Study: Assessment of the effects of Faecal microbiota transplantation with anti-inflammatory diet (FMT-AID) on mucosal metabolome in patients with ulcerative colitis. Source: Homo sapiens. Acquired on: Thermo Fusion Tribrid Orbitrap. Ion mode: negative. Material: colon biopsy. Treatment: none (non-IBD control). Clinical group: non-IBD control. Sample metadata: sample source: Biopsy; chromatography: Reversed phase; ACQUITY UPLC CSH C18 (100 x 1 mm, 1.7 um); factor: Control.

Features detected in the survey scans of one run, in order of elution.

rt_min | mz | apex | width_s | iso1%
2.12 | 290.0665 | 9.3e4 | 13 | -
2.12 | 152.0353 | 7.3e4 | 14 | -
2.12 | 140.0354 | 5.9e4 | 16 | -
2.12 | 275.0529 | 5.9e4 | 14 | -
2.12 | 488.0020 | 5.3e4 | 16 | -
2.12 | 443.0718 | 5.2e4 | 14 | -
2.12 | 279.0310 | 4.6e4 | 14 | -
2.12 | 243.0745 | 4.6e4 | 11 | -
2.12 | 328.0408 | 4.1e4 | 16 | -
2.12 | 409.0276 | 4.0e4 | 14 | -
2.12 | 289.0836 | 3.7e4 | 7 | -
2.12 | 509.9841 | 3.7e4 | 16 | -
2.12 | 345.0950 | 3.5e4 | 13 | -
2.12 | 112.9879 | 3.2e4 | 37 | -
2.12 | 280.0368 | 3.2e4 | 18 | -
2.12 | 243.0483 | 2.9e4 | 13 | -
2.12 | 306.0751 | 2.8e4 | 14 | -
2.12 | 347.0274 | 2.7e4 | 11 | -
2.12 | 66.1431 | 2.1e4 | 7 | -
2.12 | 72.2675 | 2.0e4 | 11 | -
2.12 | 325.9852 | 1.8e4 | 11 | -
2.12 | 182.0460 | 1.7e4 | 9 | -
2.12 | 76.5151 | 1.7e4 | 13 | -
2.12 | 124.0405 | 1.6e4 | 14 | -
2.12 | 165.0405 | 1.5e4 | 21 | -
2.15 | 387.9858 | 2.7e5 | 16 | 6
2.15 | 357.0562 | 2.0e5 | 16 | 14
2.15 | 269.0592 | 7.2e4 | 18 | -
2.15 | 213.0020 | 7.0e4 | 36 | -
2.15 | 377.9571 | 6.0e4 | 18 | -
2.15 | 243.0722 | 5.8e4 | 14 | -
2.15 | 245.9472 | 5.2e4 | 46 | -
2.15 | 344.9883 | 4.9e4 | 14 | -
2.15 | 404.9761 | 4.8e4 | 16 | -
2.15 | 363.0221 | 3.6e4 | 14 | -
2.15 | 329.0219 | 3.5e4 | 16 | -
2.15 | 455.9735 | 3.4e4 | 16 | -
2.15 | 383.9913 | 2.9e4 | 13 | -
2.15 | 419.1320 | 2.8e4 | 13 | -
2.15 | 268.0634 | 2.3e4 | 11 | -
2.15 | 365.9673 | 2.1e4 | 11 | -
2.15 | 379.9541 | 1.6e4 | 7 | -
2.18 | 379.0382 | 1.1e5 | 14 | -
2.18 | 515.0569 | 4.8e4 | 51 | -
2.18 | 289.0809 | 4.7e4 | 14 | -
2.18 | 306.0720 | 4.1e4 | 18 | -
2.18 | 367.9281 | 3.7e4 | 18 | -
2.18 | 370.9756 | 3.7e4 | 18 | -
2.18 | 437.9683 | 2.6e4 | 13 | -
2.18 | 341.8997 | 2.4e4 | 48 | -
2.18 | 369.9250 | 2.3e4 | 16 | -
2.18 | 396.0282 | 2.0e4 | 9 | -
2.18 | 161.9621 | 1.9e4 | 26 | -
2.18 | 476.0831 | 1.5e4 | 9 | -
2.21 | 312.9275 | 3.7e4 | 50 | -
2.21 | 332.0553 | 2.8e4 | 18 | -
2.21 | 350.0660 | 2.4e4 | 14 | -
2.21 | 170.0460 | 1.4e4 | 28 | -
2.24 | 473.0750 | 1.4e5 | 16 | -
2.24 | 347.1105 | 9.3e4 | 7 | -
2.24 | 306.9276 | 6.1e4 | 36 | -
2.24 | 304.1160 | 3.6e4 | 18 | -
2.24 | 293.0084 | 3.2e4 | 14 | -
2.24 | 541.0621 | 1.9e4 | 7 | -
2.24 | 327.0105 | 1.8e4 | 98 | -
2.24 | 127.0401 | 1.4e4 | 14 | -
2.27 | 188.0567 | 1.7e5 | 27 | -
2.27 | 171.0276 | 1.4e5 | 9 | -
2.27 | 175.0613 | 1.2e5 | 21 | -
2.27 | 185.9627 | 6.8e4 | 11 | -
2.27 | 191.9463 | 5.9e4 | 28 | -
2.27 | 247.9629 | 5.5e4 | 9 | -
2.27 | 191.0150 | 5.3e4 | 18 | -
2.27 | 333.0525 | 4.8e4 | 7 | -
2.27 | 202.9655 | 4.6e4 | 9 | -
2.27 | 408.0073 | 4.5e4 | 39 | -
2.27 | 373.0314 | 4.0e4 | 16 | -
2.27 | 271.0577 | 3.5e4 | 49 | -
2.27 | 228.0646 | 2.6e4 | 108 | -
2.27 | 460.0049 | 2.3e4 | 11 | -
2.27 | 378.0350 | 2.2e4 | 14 | -
2.27 | 473.0039 | 2.1e4 | 18 | -
2.27 | 474.9521 | 1.9e4 | 14 | -
2.27 | 274.0231 | 1.6e4 | 11 | -
2.27 | 209.0669 | 1.6e4 | 197 | -
2.27 | 104.9281 | 1.4e4 | 23 | -
2.27 | 151.0400 | 1.4e4 | 105 | -
2.27 | 322.0195 | 1.4e4 | 12 | -
2.27 | 284.0263 | 1.3e4 | 11 | -
2.30 | 363.1081 | 1.2e5 | 12 | 13
2.30 | 129.9758 | 1.2e5 | 35 | -
2.30 | 360.0999 | 9.9e4 | 14 | -
2.30 | 374.1214 | 9.0e4 | 9 | -
2.30 | 412.0620 | 6.0e4 | 12 | -
2.30 | 181.9378 | 5.1e4 | 43 | -
2.30 | 258.1101 | 3.6e4 | 19 | -
2.30 | 272.1510 | 3.2e4 | 16 | -
2.30 | 265.9894 | 3.2e4 | 16 | -
2.30 | 386.0253 | 3.0e4 | 19 | -
2.30 | 280.0141 | 2.8e4 | 19 | -
2.30 | 285.0317 | 2.4e4 | 14 | -
2.30 | 380.0984 | 2.3e4 | 9 | -
2.30 | 361.1085 | 2.1e4 | 11 | -
2.30 | 353.0791 | 2.1e4 | 9 | -
2.30 | 428.0875 | 2.1e4 | 11 | -
2.30 | 174.0021 | 1.8e4 | 44 | -
2.30 | 305.0212 | 1.7e4 | 11 | -
2.30 | 327.9899 | 1.7e4 | 11 | -
2.30 | 214.8802 | 1.4e4 | 25 | -
2.30 | 213.1246 | 1.4e4 | 23 | -
2.33 | 276.0181 | 2.9e5 | 16 | -
2.33 | 406.1054 | 2.1e5 | 12 | 15
2.33 | 443.0144 | 9.2e4 | 16 | 18
2.33 | 278.0186 | 8.0e4 | 19 | -
2.33 | 161.9137 | 6.2e4 | 21 | -
2.33 | 201.9064 | 5.9e4 | 28 | -
2.33 | 491.1949 | 5.0e4 | 11 | -
2.33 | 317.0214 | 4.4e4 | 16 | -
2.33 | 326.9819 | 3.7e4 | 19 | -
2.33 | 231.0202 | 3.3e4 | 16 | -
2.33 | 412.0714 | 3.1e4 | 14 | -
2.33 | 207.9189 | 2.8e4 | 58 | -
2.33 | 238.9131 | 2.8e4 | 64 | -
2.33 | 260.0459 | 2.7e4 | 18 | -
2.33 | 431.0955 | 2.3e4 | 11 | -
2.33 | 423.0958 | 2.2e4 | 11 | -
2.33 | 292.0006 | 2.2e4 | 12 | -
2.33 | 511.0018 | 2.0e4 | 12 | -
2.33 | 264.9816 | 1.9e4 | 14 | -
2.33 | 162.0772 | 1.8e4 | 9 | -
2.33 | 132.9463 | 1.7e4 | 52 | -
2.33 | 100.0040 | 1.6e4 | 133 | -
2.33 | 316.1099 | 1.6e4 | 7 | -
2.36 | 88.0404 | 2.2e5 | 14 | -
2.36 | 275.0106 | 1.9e5 | 18 | 7
2.36 | 321.0160 | 1.5e5 | 18 | -
2.36 | 215.0288 | 4.6e4 | 14 | -
2.36 | 98.0248 | 3.6e4 | 273 | -
2.36 | 474.0929 | 3.5e4 | 12 | -
2.36 | 319.0366 | 3.5e4 | 16 | -
2.36 | 344.0061 | 2.5e4 | 14 | -
2.36 | 175.0248 | 1.9e4 | 16 | -
2.36 | 324.9929 | 1.8e4 | 16 | -
2.36 | 248.9223 | 1.8e4 | 21 | -
2.36 | 338.0064 | 1.8e4 | 16 | -
2.36 | 128.0717 | 1.7e4 | 26 | -
2.36 | 295.0087 | 1.6e4 | 14 | -
2.36 | 285.9431 | 1.6e4 | 25 | -
2.36 | 410.0368 | 1.4e4 | 10 | -
2.36 | 413.1063 | 1.3e4 | 11 | -
2.39 | 198.0386 | 1.2e5 | 16 | -
2.39 | 280.9897 | 5.3e4 | 30 | -
2.39 | 326.9726 | 2.8e4 | 16 | -
2.39 | 217.0833 | 2.7e4 | 14 | -
2.39 | 147.0663 | 2.1e4 | 28 | -
2.39 | 360.0635 | 2.0e4 | 9 | -
2.39 | 177.0213 | 2.0e4 | 95 | -
2.39 | 188.0098 | 1.9e4 | 14 | -
2.39 | 246.0623 | 1.5e4 | 9 | -
2.42 | 271.0232 | 5.3e4 | 83 | -
2.42 | 156.0666 | 2.8e4 | 295 | -
2.42 | 389.0037 | 2.8e4 | 19 | -
2.42 | 342.9980 | 1.7e4 | 14 | -
2.42 | 346.9411 | 1.6e4 | 14 | -
2.42 | 456.9914 | 1.3e4 | 9 | -
2.45 | 199.9814 | 9.5e4 | 28 | -
2.45 | 171.9470 | 9.1e4 | 80 | -
2.45 | 113.0243 | 2.9e4 | 434 | -
2.45 | 212.9738 | 2.8e4 | 10 | -
2.45 | 274.9732 | 2.7e4 | 32 | -
2.45 | 229.9764 | 2.6e4 | 14 | -
2.45 | 346.0063 | 1.3e4 | 10 | -
2.45 | 329.0136 | 1.3e4 | 9 | -
2.48 | 164.9571 | 1.3e5 | 114 | -
2.48 | 357.9250 | 6.3e4 | 26 | -
2.48 | 174.0773 | 3.6e4 | 12 | -
2.48 | 336.0611 | 2.2e4 | 26 | -
2.48 | 224.9216 | 1.7e4 | 107 | -
2.48 | 539.0683 | 1.6e4 | 19 | -
2.48 | 151.0227 | 1.5e4 | 25 | -
2.48 | 104.0208 | 1.5e4 | 23 | -
2.51 | 182.9912 | 2.2e5 | 35 | -
2.51 | 166.9752 | 6.7e4 | 78 | -
2.51 | 89.0256 | 6.5e4 | 61 | -
2.51 | 325.0333 | 6.0e4 | 77 | -
2.51 | 126.9051 | 5.6e4 | 72 | -
2.51 | 214.9290 | 4.6e4 | 33 | -
2.51 | 187.8611 | 4.3e4 | 23 | -
2.51 | 212.9808 | 3.0e4 | 37 | -
2.51 | 250.9791 | 2.6e4 | 38 | -
2.51 | 323.0402 | 2.3e4 | 40 | -
2.51 | 323.0395 | 2.2e4 | 53 | -
2.51 | 244.9620 | 2.1e4 | 37 | -
2.51 | 254.9219 | 1.7e4 | 21 | -
2.51 | 266.9893 | 1.5e4 | 32 | -
2.54 | 197.8081 | 7.9e4 | 19 | -
2.54 | 195.8110 | 5.8e4 | 19 | -
2.54 | 207.8369 | 3.6e4 | 21 | -
2.54 | 199.8052 | 3.6e4 | 17 | -
2.54 | 205.8398 | 3.3e4 | 19 | -
2.54 | 277.8428 | 2.3e4 | 14 | -
2.54 | 189.8583 | 2.3e4 | 31 | -
2.54 | 392.0204 | 2.1e4 | 73 | -
2.54 | 275.8457 | 2.0e4 | 12 | -
2.54 | 442.9790 | 1.9e4 | 68 | -
2.54 | 138.9875 | 1.9e4 | 99 | -
2.54 | 234.9534 | 1.9e4 | 35 | -
2.57 | 143.9328 | 5.2e4 | 84 | -
2.57 | 172.9623 | 4.8e4 | 35 | -
2.57 | 305.9323 | 4.6e4 | 31 | -
2.57 | 277.9372 | 3.2e4 | 30 | -
2.57 | 233.9032 | 3.1e4 | 23 | -
2.57 | 323.0177 | 2.7e4 | 26 | -
2.57 | 536.0703 | 2.0e4 | 70 | -
2.57 | 327.9143 | 1.7e4 | 21 | -
2.57 | 335.8572 | 1.7e4 | 17 | -
2.57 | 263.8529 | 1.7e4 | 21 | -
2.57 | 286.1052 | 1.4e4 | 10 | -
2.57 | 179.9095 | 1.3e4 | 16 | -
2.59 | 554.1247 | 6.2e4 | 42 | -
2.59 | 243.9320 | 4.0e4 | 31 | -
2.59 | 159.0107 | 2.8e4 | 100 | -
2.59 | 234.9628 | 2.6e4 | 38 | -
2.59 | 320.0930 | 2.1e4 | 14 | -
2.59 | 442.9886 | 1.8e4 | 75 | -
2.59 | 231.0150 | 1.8e4 | 31 | -
2.59 | 246.8868 | 1.7e4 | 101 | -
2.59 | 252.9971 | 1.7e4 | 28 | -
2.59 | 121.9046 | 1.6e4 | 23 | -
2.59 | 203.9462 | 1.4e4 | 45 | -
2.59 | 355.9150 | 1.4e4 | 10 | -
2.62 | 105.0193 | 9.8e4 | 86 | -
2.62 | 422.9549 | 5.8e4 | 79 | -
2.62 | 324.0270 | 2.4e4 | 73 | -
2.65 | 391.0169 | 1.9e5 | 75 | -
2.65 | 174.0231 | 3.2e4 | 14 | -
2.65 | 242.0107 | 2.7e4 | 14 | -
2.65 | 205.9329 | 2.3e4 | 78 | -
2.65 | 174.9265 | 2.0e4 | 117 | -
2.65 | 232.0288 | 1.7e4 | 12 | -
2.65 | 188.9493 | 1.6e4 | 94 | -
2.65 | 205.0356 | 1.6e4 | 40 | -
2.65 | 260.9345 | 1.6e4 | 23 | -
2.68 | 383.1152 | 2.8e5 | 23 | 13
2.68 | 419.0921 | 1.3e4 | 17 | -
2.71 | 351.1134 | 5.5e4 | 75 | -
2.71 | 323.0181 | 2.8e4 | 56 | -
2.71 | 451.1029 | 2.8e4 | 24 | -
2.71 | 172.0616 | 2.1e4 | 16 | -
2.74 | 264.1375 | 4.8e4 | 19 | -
2.74 | 345.0113 | 4.2e4 | 75 | -
2.74 | 309.1099 | 3.9e4 | 30 | -
2.74 | 155.0098 | 2.5e4 | 86 | -
2.77 | 421.9466 | 4.6e4 | 59 | -
2.77 | 146.9234 | 3.4e4 | 94 | -
2.77 | 235.9446 | 3.2e4 | 10 | -
2.77 | 281.9505 | 3.0e4 | 10 | -
2.77 | 467.9523 | 1.3e4 | 21 | -
2.80 | 197.0318 | 2.0e5 | 26 | 6
2.80 | 420.9971 | 3.9e4 | 73 | -
2.80 | 412.9989 | 3.6e4 | 75 | -
2.80 | 91.0052 | 1.5e4 | 16 | -
2.83 | 133.0506 | 3.6e4 | 16 | -
2.83 | 418.0977 | 2.6e4 | 80 | -
2.83 | 611.1697 | 1.8e4 | 35 | -
2.83 | 733.0530 | 1.7e4 | 31 | -
2.85 | 173.4680 | 4.3e4 | 14 | -
2.85 | 347.0529 | 1.5e4 | 31 | -
2.85 | 102.9335 | 1.5e4 | 85 | -
2.88 | 369.0004 | 4.0e4 | 163 | -
2.88 | 667.0665 | 3.2e4 | 42 | -
2.88 | 687.0482 | 1.9e4 | 35 | -
2.88 | 731.1059 | 1.8e4 | 30 | -
2.91 | 171.0275 | 1.3e5 | 12 | -
2.91 | 185.9627 | 8.6e4 | 12 | -
2.91 | 202.9651 | 2.4e4 | 10 | -
2.91 | 160.9986 | 2.1e4 | 10 | -
2.91 | 232.9982 | 1.7e4 | 7 | -
2.91 | 257.9842 | 1.6e4 | 9 | -
2.94 | 247.9628 | 4.5e4 | 12 | -
2.94 | 338.0672 | 3.8e4 | 42 | -
2.94 | 243.9684 | 1.6e4 | 16 | -
2.94 | 493.5437 | 1.6e4 | 31 | -
2.97 | 404.1796 | 2.1e5 | 24 | 15
2.97 | 664.0579 | 1.6e5 | 38 | 44
2.97 | 306.0772 | 5.3e4 | 38 | -
2.97 | 88.9881 | 4.6e4 | 68 | -
2.97 | 67.9057 | 4.5e4 | 40 | -
2.97 | 649.0923 | 4.3e4 | 33 | -
2.97 | 88.0039 | 3.9e4 | 382 | -
2.97 | 677.0925 | 2.5e4 | 42 | -
2.97 | 68.0165 | 2.4e4 | 33 | -
2.97 | 322.0722 | 2.3e4 | 35 | -
2.97 | 648.5931 | 2.2e4 | 30 | -
2.97 | 440.1564 | 2.0e4 | 19 | -
3.00 | 161.0456 | 1.7e5 | 17 | -
3.00 | 275.0179 | 1.6e5 | 149 | -
3.00 | 655.1104 | 1.3e5 | 40 | 22
3.00 | 67.9051 | 1.1e5 | 38 | -
3.00 | 711.0721 | 3.7e4 | 40 | 37
3.00 | 637.6023 | 3.1e4 | 30 | 67
3.00 | 671.0763 | 3.0e4 | 52 | -
3.00 | 732.0456 | 2.5e4 | 40 | -
3.00 | 368.0621 | 2.3e4 | 70 | -
3.00 | 70.3475 | 2.1e4 | 31 | -
3.00 | 323.0203 | 2.0e4 | 26 | -
3.00 | 709.1246 | 2.0e4 | 24 | -
3.00 | 354.0620 | 1.9e4 | 57 | -
3.00 | 304.0615 | 1.6e4 | 30 | -
3.00 | 472.1672 | 1.4e4 | 19 | -
3.00 | 362.0466 | 1.4e4 | 31 | -
3.03 | 112.9993 | 3.4e4 | 184 | -
3.03 | 199.0725 | 2.4e4 | 21 | -
3.03 | 611.1167 | 2.1e4 | 26 | -
3.03 | 125.0357 | 1.5e4 | 16 | -
3.03 | 112.0041 | 1.3e4 | 105 | -
3.06 | 303.0840 | 5.7e4 | 45 | -
3.06 | 285.0734 | 1.6e4 | 42 | -
3.09 | 233.9471 | 3.0e4 | 91 | -
3.09 | 216.9096 | 1.5e4 | 78 | -
3.09 | 232.0043 | 1.3e4 | 7 | -
3.11 | 213.0382 | 2.9e4 | 10 | -
3.11 | 257.0783 | 2.0e4 | 33 | -
3.11 | 127.0401 | 1.9e4 | 23 | -
3.14 | 233.1550 | 1.3e4 | 71 | -
3.14 | 147.0662 | 1.3e4 | 21 | -
3.17 | 89.0264 | 1.6e4 | 35 | -
3.20 | 219.0777 | 1.3e5 | 14 | 12
3.20 | 709.1128 | 3.1e4 | 42 | -
3.20 | 177.9032 | 1.5e4 | 112 | -
3.20 | 190.0722 | 1.4e4 | 19 | -
3.20 | 287.0654 | 1.4e4 | 10 | -
3.23 | 173.9262 | 1.7e5 | 96 | -
3.23 | 323.0404 | 2.0e4 | 19 | -
3.23 | 130.9365 | 1.5e4 | 110 | -
3.26 | 237.0883 | 6.0e4 | 30 | -
3.26 | 218.0672 | 3.2e4 | 31 | -
3.26 | 91.0056 | 1.5e4 | 9 | -
3.26 | 264.8728 | 1.4e4 | 68 | -
3.29 | 173.4687 | 4.4e4 | 42 | -
3.29 | 157.8719 | 2.4e4 | 42 | -
3.29 | 213.8800 | 2.1e4 | 92 | -
3.29 | 489.9342 | 1.7e4 | 57 | -
3.32 | 261.8514 | 5.4e4 | 89 | -
3.32 | 205.9360 | 4.2e4 | 89 | -
3.32 | 98.9559 | 3.9e4 | 168 | -
3.32 | 206.9730 | 2.5e4 | 122 | -
3.32 | 365.8840 | 1.7e4 | 61 | -
3.35 | 360.9715 | 6.3e4 | 107 | -
3.35 | 163.9414 | 4.0e4 | 89 | -
3.35 | 135.9020 | 3.9e4 | 92 | -
3.35 | 347.0279 | 2.5e4 | 56 | -
3.35 | 296.9999 | 2.4e4 | 112 | -
3.35 | 232.9448 | 2.3e4 | 101 | -
3.35 | 154.9187 | 2.0e4 | 107 | -
3.38 | 233.9311 | 7.8e4 | 91 | -
3.38 | 241.8923 | 7.3e4 | 89 | -
3.38 | 275.8802 | 5.4e4 | 84 | -
3.38 | 335.8917 | 4.9e4 | 85 | -
3.38 | 119.9075 | 4.7e4 | 89 | -
3.38 | 162.8935 | 4.3e4 | 114 | -
3.38 | 353.8968 | 4.2e4 | 58 | -
3.38 | 198.9365 | 4.1e4 | 89 | -
3.38 | 160.8927 | 2.9e4 | 105 | -
3.38 | 260.9168 | 2.5e4 | 87 | -
3.38 | 309.8706 | 2.3e4 | 84 | -
3.38 | 309.8570 | 2.0e4 | 85 | -
3.38 | 203.9365 | 2.0e4 | 82 | -
3.38 | 394.8917 | 1.8e4 | 54 | -
3.38 | 329.8391 | 1.6e4 | 84 | -
3.40 | 273.0733 | 1.2e5 | 12 | 12
3.40 | 144.0666 | 1.1e5 | 17 | -
3.40 | 164.9475 | 7.9e4 | 107 | -
3.40 | 157.0119 | 7.0e4 | 107 | -
3.40 | 196.8852 | 6.5e4 | 107 | -
3.40 | 227.0676 | 6.1e4 | 14 | -
3.40 | 248.9608 | 6.1e4 | 70 | -
3.40 | 102.9488 | 5.6e4 | 89 | -
3.40 | 290.0635 | 5.0e4 | 14 | -
3.40 | 263.0445 | 4.3e4 | 14 | -
3.40 | 101.9411 | 4.1e4 | 89 | -
3.40 | 267.8484 | 3.6e4 | 40 | -
3.40 | 146.9613 | 2.7e4 | 87 | -
3.40 | 391.9012 | 2.6e4 | 98 | -
3.40 | 291.8655 | 2.6e4 | 87 | -
3.40 | 257.9141 | 2.2e4 | 87 | -
3.40 | 165.8944 | 2.0e4 | 56 | -
3.40 | 185.8751 | 1.9e4 | 23 | -
3.40 | 240.8715 | 1.6e4 | 68 | -
3.40 | 127.8702 | 1.5e4 | 26 | -
3.40 | 172.8679 | 1.3e4 | 23 | -
3.43 | 303.9141 | 8.0e4 | 85 | -
3.43 | 192.9289 | 7.5e4 | 91 | -
3.43 | 219.8456 | 5.9e4 | 40 | -
3.43 | 265.8513 | 5.8e4 | 38 | -
3.43 | 186.9296 | 4.4e4 | 89 | -
3.43 | 422.0885 | 2.7e4 | 68 | -
3.43 | 136.9098 | 2.6e4 | 77 | -
3.43 | 242.8521 | 2.2e4 | 40 | -
3.43 | 170.8709 | 2.1e4 | 45 | -
